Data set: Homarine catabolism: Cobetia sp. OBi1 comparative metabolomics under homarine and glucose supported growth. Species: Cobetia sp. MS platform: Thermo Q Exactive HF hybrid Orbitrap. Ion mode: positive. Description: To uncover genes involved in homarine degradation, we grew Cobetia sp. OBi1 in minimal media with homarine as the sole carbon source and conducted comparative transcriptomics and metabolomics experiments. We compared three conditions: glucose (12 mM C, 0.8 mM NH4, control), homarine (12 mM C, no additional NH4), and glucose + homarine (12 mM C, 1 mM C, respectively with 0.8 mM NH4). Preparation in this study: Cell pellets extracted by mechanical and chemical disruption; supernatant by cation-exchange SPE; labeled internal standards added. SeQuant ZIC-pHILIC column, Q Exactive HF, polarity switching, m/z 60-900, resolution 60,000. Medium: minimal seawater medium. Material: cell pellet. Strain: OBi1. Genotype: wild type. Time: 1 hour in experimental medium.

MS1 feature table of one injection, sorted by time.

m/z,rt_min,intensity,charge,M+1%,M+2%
152.071,8.13,7.7e3,-,-,-
142.098,8.13,7.5e3,-,-,-
60.058,8.15,3.3e4,-,-,-
93.045,8.15,2.1e4,-,-,-
227.083,8.15,9.3e3,-,-,-
67.030,8.15,8.9e3,-,-,-
123.041,8.17,3.0e4,-,-,-
539.131,8.17,1.8e4,-,-,-
194.997,8.17,1.3e4,-,-,-
145.080,8.17,8.8e3,-,-,-
721.507,8.17,8.7e3,-,-,-
113.048,8.18,8.3e4,-,-,-
448.026,8.18,1.2e4,-,-,-
135.067,8.18,1.2e4,-,-,-
471.889,8.18,1.1e4,-,-,-
126.054,8.18,1.1e4,-,-,-
114.057,8.18,1.0e4,-,-,-
613.066,8.18,1.0e4,-,-,-
384.978,8.18,1.0e4,-,-,-
178.108,8.18,9.9e3,-,-,-
340.268,8.18,9.7e3,-,-,-
62.982,8.18,9.1e3,-,-,-
155.118,8.18,8.3e3,-,-,-
536.166,8.20,9.6e3,-,-,-
171.186,8.20,9.4e3,-,-,-
108.056,8.20,9.0e3,-,-,-
272.142,8.20,8.8e3,-,-,-
160.097,8.20,7.5e3,-,-,-
186.076,8.22,3.5e4,-,-,-
387.162,8.22,1.2e4,-,-,-
84.045,8.22,1.2e4,-,-,-
337.983,8.22,1.2e4,-,-,-
611.068,8.22,1.1e4,-,-,-
516.056,8.22,1.0e4,-,-,-
107.090,8.22,9.5e3,-,-,-
289.151,8.22,8.9e3,-,-,-
143.081,8.22,8.1e3,-,-,-
282.049,8.23,6.8e4,-,-,-
455.181,8.23,6.7e4,1,18,-
138.055,8.23,6.2e4,-,-,-
94.040,8.23,5.2e4,-,-,-
245.090,8.23,4.3e4,-,-,-
369.981,8.23,3.9e4,-,-,-
367.983,8.23,3.9e4,-,-,-
477.163,8.23,3.3e4,-,-,-
120.091,8.23,3.2e4,-,-,-
267.155,8.23,3.1e4,-,-,-
494.074,8.23,2.6e4,-,-,-
144.066,8.23,2.2e4,-,-,-
123.080,8.23,1.2e4,-,-,-
136.051,8.23,1.2e4,-,-,-
247.084,8.23,1.1e4,-,-,-
183.149,8.23,1.0e4,-,-,-
82.066,8.23,9.9e3,-,-,-
581.068,8.23,9.2e3,-,-,-
509.161,8.25,8.2e4,1,18,-
302.146,8.25,5.5e4,-,-,-
115.042,8.25,2.3e4,-,-,-
173.092,8.25,1.8e4,-,-,-
313.176,8.25,1.2e4,-,-,-
109.081,8.25,1.0e4,-,-,-
90.055,8.25,1.0e4,-,-,-
270.148,8.25,9.6e3,-,-,-
258.279,8.25,8.8e3,-,-,-
108.058,8.25,8.1e3,-,-,-
164.067,8.26,4.3e4,-,-,-
385.955,8.26,1.2e4,-,-,-
114.067,8.26,8.0e3,-,-,-
73.085,8.28,4.7e4,-,-,-
60.058,8.28,4.5e4,-,-,-
119.084,8.28,2.3e4,-,-,-
123.081,8.28,1.6e4,-,-,-
244.191,8.28,1.1e4,-,-,-
208.181,8.28,9.9e3,-,-,-
222.097,8.30,6.5e4,-,-,-
310.045,8.30,9.3e3,-,-,-
196.064,8.32,2.3e4,-,-,-
112.112,8.32,1.9e4,-,-,-
63.064,8.32,1.2e4,-,-,-
205.090,8.32,1.0e4,-,-,-
166.098,8.32,9.5e3,-,-,-
80.050,8.33,6.3e4,-,-,-
420.122,8.33,3.7e4,-,-,-
120.056,8.33,1.8e4,-,-,-
106.066,8.33,1.4e4,-,-,-
85.051,8.33,1.3e4,-,-,-
413.125,8.33,1.3e4,-,-,-
168.158,8.33,1.0e4,-,-,-
102.092,8.35,7.2e4,-,-,-
137.046,8.35,2.0e4,-,-,-
417.124,8.35,1.3e4,-,-,-
369.135,8.35,1.2e4,-,-,-
137.107,8.35,1.1e4,-,-,-
423.183,8.35,9.9e3,-,-,-
84.045,8.35,9.7e3,-,-,-
721.507,8.35,9.0e3,-,-,-
186.185,8.35,8.9e3,-,-,-
220.170,8.35,8.4e3,-,-,-
162.112,8.36,3.7e4,-,-,-
126.128,8.36,1.6e4,-,-,-
154.061,8.36,1.0e4,-,-,-
172.097,8.36,9.8e3,-,-,-
297.192,8.36,9.6e3,-,-,-
366.142,8.36,9.1e3,-,-,-
368.067,8.38,3.8e4,-,-,-
157.061,8.38,3.2e4,-,-,-
96.056,8.38,3.0e4,-,-,-
168.123,8.38,8.8e3,-,-,-
120.093,8.38,8.6e3,-,-,-
126.092,8.38,7.7e3,-,-,-
60.058,8.40,4.1e4,-,-,-
117.114,8.40,2.4e4,-,-,-
131.043,8.40,1.8e4,-,-,-
144.064,8.40,1.4e4,-,-,-
198.118,8.40,9.8e3,-,-,-
142.098,8.40,9.8e3,-,-,-
198.113,8.40,9.5e3,-,-,-
291.272,8.40,9.1e3,-,-,-
213.094,8.40,8.9e3,-,-,-
365.167,8.40,7.6e3,-,-,-
331.083,8.41,4.2e4,-,-,-
242.123,8.41,2.7e4,-,-,-
306.104,8.41,2.1e4,-,-,-
227.085,8.41,1.2e4,-,-,-
128.071,8.41,1.0e4,-,-,-
168.066,8.41,1.0e4,-,-,-
193.010,8.43,6.5e4,-,-,-
125.130,8.43,4.7e4,-,-,-
272.133,8.43,3.4e4,-,-,-
190.013,8.43,2.0e4,-,-,-
79.125,8.43,1.5e4,-,-,-
225.146,8.43,1.1e4,-,-,-
134.096,8.43,9.7e3,-,-,-
154.553,8.43,9.6e3,-,-,-
261.121,8.43,9.4e3,-,-,-
171.138,8.43,9.2e3,-,-,-
357.099,8.43,8.0e3,-,-,-
228.143,8.45,3.4e4,-,-,-
157.042,8.45,3.3e4,-,-,-
213.108,8.45,2.2e4,-,-,-
157.058,8.45,1.5e4,-,-,-
171.049,8.45,1.0e4,-,-,-
117.139,8.45,9.6e3,-,-,-
155.118,8.45,7.8e3,-,-,-
146.092,8.46,1.8e4,-,-,-
288.253,8.46,1.1e4,-,-,-
113.033,8.48,6.5e4,-,-,-
153.054,8.48,6.0e4,-,-,-
276.128,8.48,5.3e4,-,-,-
255.120,8.48,2.9e4,-,-,-
309.101,8.48,2.8e4,-,-,-
110.035,8.48,2.4e4,-,-,-
216.107,8.48,2.4e4,-,-,-
328.085,8.48,2.3e4,-,-,-
142.080,8.48,2.2e4,-,-,-
273.131,8.48,1.9e4,-,-,-
161.096,8.48,1.8e4,-,-,-
218.063,8.48,1.4e4,-,-,-
175.042,8.48,1.2e4,-,-,-
415.212,8.48,1.2e4,-,-,-
124.112,8.48,1.1e4,-,-,-
189.135,8.48,1.0e4,-,-,-
176.039,8.48,1.0e4,-,-,-
269.136,8.48,1.0e4,-,-,-
180.982,8.48,9.9e3,-,-,-
178.058,8.48,9.4e3,-,-,-
521.245,8.48,9.3e3,-,-,-
258.118,8.49,6.5e4,-,-,-
153.041,8.49,5.8e4,-,-,-
153.090,8.49,3.9e4,-,-,-
148.097,8.49,1.7e4,-,-,-
123.081,8.49,1.5e4,-,-,-
115.095,8.49,1.2e4,-,-,-
165.139,8.49,1.1e4,-,-,-
173.129,8.49,1.1e4,-,-,-
186.197,8.49,8.9e3,-,-,-
203.103,8.49,8.7e3,-,-,-
520.356,8.49,8.6e3,-,-,-
115.076,8.49,8.3e3,-,-,-
228.196,8.51,8.4e4,-,-,-
135.030,8.51,3.6e4,-,-,-
89.035,8.51,1.9e4,-,-,-
243.154,8.51,1.9e4,-,-,-
195.088,8.51,1.7e4,-,-,-
753.022,8.51,1.2e4,-,-,-
132.077,8.51,1.2e4,-,-,-
180.102,8.51,9.9e3,-,-,-
164.092,8.51,9.4e3,-,-,-
104.107,8.51,9.3e3,-,-,-
114.066,8.51,8.9e3,-,-,-
279.019,8.51,8.5e3,-,-,-
150.113,8.51,7.6e3,-,-,-
755.020,8.53,2.3e4,-,-,-
167.070,8.53,2.0e4,-,-,-
203.053,8.53,1.3e4,-,-,-
100.051,8.53,8.6e3,-,-,-
110.097,8.53,8.2e3,-,-,-
164.136,8.53,8.2e3,-,-,-
139.050,8.54,5.7e4,-,-,-
188.054,8.54,2.9e4,-,-,-
